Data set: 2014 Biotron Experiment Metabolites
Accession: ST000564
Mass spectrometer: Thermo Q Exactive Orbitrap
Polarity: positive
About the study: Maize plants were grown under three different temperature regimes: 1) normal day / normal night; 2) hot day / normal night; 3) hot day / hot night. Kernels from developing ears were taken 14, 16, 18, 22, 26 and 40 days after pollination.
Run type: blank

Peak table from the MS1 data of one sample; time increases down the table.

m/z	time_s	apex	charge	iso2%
125.003	41	1.7e5	-	-
163.965	41	1.2e5	-	-
176.981	41	1.2e5	-	-
114.971	41	1.1e5	-	-
163.940	41	9.5e4	-	-
167.963	41	9.4e4	-	-
200.947	41	9.4e4	-	-
181.951	41	8.8e4	-	-
146.938	41	8.5e4	-	-
172.952	41	8.3e4	-	-
126.990	41	8.0e4	-	-
256.908	41	7.9e4	-	-
106.993	41	7.6e4	-	-
134.958	41	7.5e4	-	-
149.953	41	7.5e4	-	-
184.970	41	7.4e4	-	-
129.982	41	7.0e4	-	-
228.914	41	4.6e4	-	-
234.962	41	4.2e4	-	-
158.013	41	4.1e4	-	-
141.018	41	3.9e4	-	-
153.956	41	2.1e5	-	-
114.030	41	1.5e5	-	-
187.964	41	1.5e5	-	-
151.950	41	4.2e4	-	-
232.928	42	1.3e5	-	-
248.900	42	9.8e4	-	-
250.939	42	6.3e4	-	-
282.905	42	1.0e5	-	-
204.957	42	8.5e4	-	-
154.980	42	5.9e4	-	-
222.929	42	4.9e4	-	-
195.977	42	4.4e4	-	-
356.909	43	9.4e4	-	-
198.957	43	9.2e4	-	-
209.946	43	7.3e4	-	-
127.087	43	5.6e4	-	-
142.948	43	2.8e5	-	-
116.082	43	5.2e4	-	-
80.949	43	5.0e4	-	-
190.107	43	4.7e4	-	-
288.922	44	3.5e5	-	-
164.930	44	1.5e5	-	-
294.939	44	9.6e4	-	-
186.930	44	6.9e4	-	-
362.926	44	5.7e4	-	-
148.097	44	4.1e4	-	-
236.907	44	2.1e5	-	-
127.084	44	1.1e5	-	-
89.108	44	1.0e5	-	-
124.097	44	5.7e4	-	-
244.915	44	5.1e4	-	-
200.953	44	4.3e4	-	-
142.098	44	3.6e5	1	-
193.974	44	2.7e5	-	-
304.894	44	1.1e5	-	-
174.113	44	9.8e4	-	-
105.103	44	6.7e4	-	-
160.097	45	1.0e5	-	-
168.920	45	1.5e5	-	-
120.024	45	7.3e4	-	-
218.915	45	5.8e4	-	-
176.092	45	5.5e4	-	-
175.144	46	6.8e4	-	-
350.893	46	4.5e4	-	-
164.079	46	4.1e4	-	-
298.877	48	7.7e4	-	-
271.917	48	6.7e4	-	-
255.944	48	5.1e4	-	-
214.918	48	4.5e4	-	-
204.919	48	4.0e4	-	-
248.900	48	1.0e5	-	-
139.050	48	6.3e4	-	-
176.140	49	1.3e5	-	-
140.071	49	4.9e4	-	-
199.988	50	5.9e4	-	-
91.028	50	9.6e4	-	-
138.055	50	7.9e4	-	-
158.961	51	3.1e5	-	-
153.956	51	2.1e5	-	-
135.946	51	1.9e5	-	-
181.951	51	1.0e5	-	-
185.988	51	5.3e4	-	-
94.006	51	4.7e4	-	-
186.956	51	1.3e5	-	-
83.050	51	5.3e4	-	-
99.004	52	3.7e5	-	-
85.029	52	2.2e5	-	-
125.003	52	1.9e5	-	-
152.998	52	1.8e5	-	-
176.981	52	1.4e5	-	-
97.008	52	1.1e5	-	-
129.982	52	4.9e4	-	-
144.961	52	3.1e5	-	-
120.024	52	2.0e5	-	-
167.977	52	1.9e5	-	-
157.993	52	1.8e5	-	-
123.045	52	1.1e5	-	-
146.938	52	8.9e4	-	-
140.982	52	8.7e4	-	-
106.993	52	8.4e4	-	-
199.997	52	7.0e4	-	-
149.941	52	4.4e4	-	-
164.948	52	3.6e5	-	-
87.045	52	2.1e5	-	-
101.000	52	1.9e5	-	-
141.978	52	1.6e5	-	-
162.998	52	1.1e5	-	-
137.987	52	1.1e5	-	-
138.986	52	1.0e5	-	-
115.971	52	8.8e4	-	-
101.035	52	8.5e4	-	-
194.944	52	7.9e4	-	-
228.914	52	4.9e4	-	-
177.135	52	4.2e4	-	-
156.042	53	2.4e5	-	-
124.015	53	2.4e5	-	-
134.987	53	1.1e5	-	-
163.941	53	1.1e5	-	-
154.993	53	9.1e4	-	-
125.024	53	7.2e4	-	-
125.961	53	7.0e4	-	-
184.970	53	4.5e4	-	-
135.957	53	4.5e4	-	-
157.050	53	1.4e5	-	-
154.964	53	4.4e4	-	-
107.951	53	4.1e4	-	-
153.998	54	5.2e5	-	-
130.982	54	5.1e5	-	-
158.977	54	2.5e5	-	-
181.993	54	1.2e5	-	-
202.192	54	1.6e5	-	-
145.998	54	4.0e4	-	-
126.055	54	1.8e5	-	-
170.997	54	6.8e4	-	-
154.982	54	6.7e4	-	-
139.050	54	6.3e4	-	-
121.065	54	4.5e4	-	-
149.961	55	3.0e5	-	-
96.045	55	1.1e5	-	-
126.990	55	8.4e4	-	-
128.951	55	7.2e4	-	-
194.013	55	4.9e4	-	-
218.983	55	4.4e4	-	-
187.008	55	5.1e5	-	-
196.009	55	4.6e5	-	-
130.965	55	4.1e5	-	-
181.988	55	2.7e5	-	-
162.992	55	2.2e5	-	-
205.003	55	1.5e5	-	-
76.040	55	1.5e5	-	-
177.956	55	1.3e5	-	-
178.964	55	1.2e5	-	-
213.019	55	1.2e5	-	-
180.034	55	1.1e5	-	-
181.033	55	1.0e5	-	-
145.050	55	7.1e4	-	-
142.035	55	6.3e4	-	-
210.024	55	5.6e4	-	-
201.024	55	5.1e4	-	-
185.013	55	4.9e4	-	-
186.012	55	4.5e4	-	-
173.029	55	5.1e5	-	-
158.013	55	4.9e5	-	-
129.031	55	4.4e5	-	-
155.030	55	4.1e5	-	-
164.030	55	2.9e5	-	-
149.003	55	2.8e5	-	-
164.985	55	2.5e5	-	-
129.055	55	2.4e5	-	-
138.031	55	2.1e5	-	-
214.004	55	1.2e5	-	-
121.008	55	1.1e5	-	-
181.002	55	1.0e5	-	-
196.003	55	9.9e4	-	-
190.029	55	7.5e4	-	-
181.029	55	7.3e4	-	-
126.028	55	6.7e4	-	-
170.982	55	6.4e4	-	-
140.034	55	5.8e4	-	-
153.034	55	5.3e4	-	-
191.972	55	5.1e4	-	-
204.018	55	4.6e4	-	-
172.033	55	4.4e4	-	-
242.930	55	4.3e4	-	-
195.012	55	4.1e4	-	-
104.964	55	4.0e4	-	-
209.982	55	3.9e4	-	-
99.045	56	3.3e5	-	-
190.988	56	2.6e5	-	-
115.039	56	1.4e5	-	-
114.030	56	1.4e5	-	-
113.035	56	1.2e5	-	-
186.993	56	8.2e4	-	-
149.012	56	6.4e4	-	-
194.982	56	4.3e4	-	-
107.033	56	3.9e4	-	-
214.019	56	9.2e4	-	-
123.004	56	8.7e4	-	-
183.029	56	6.3e4	-	-
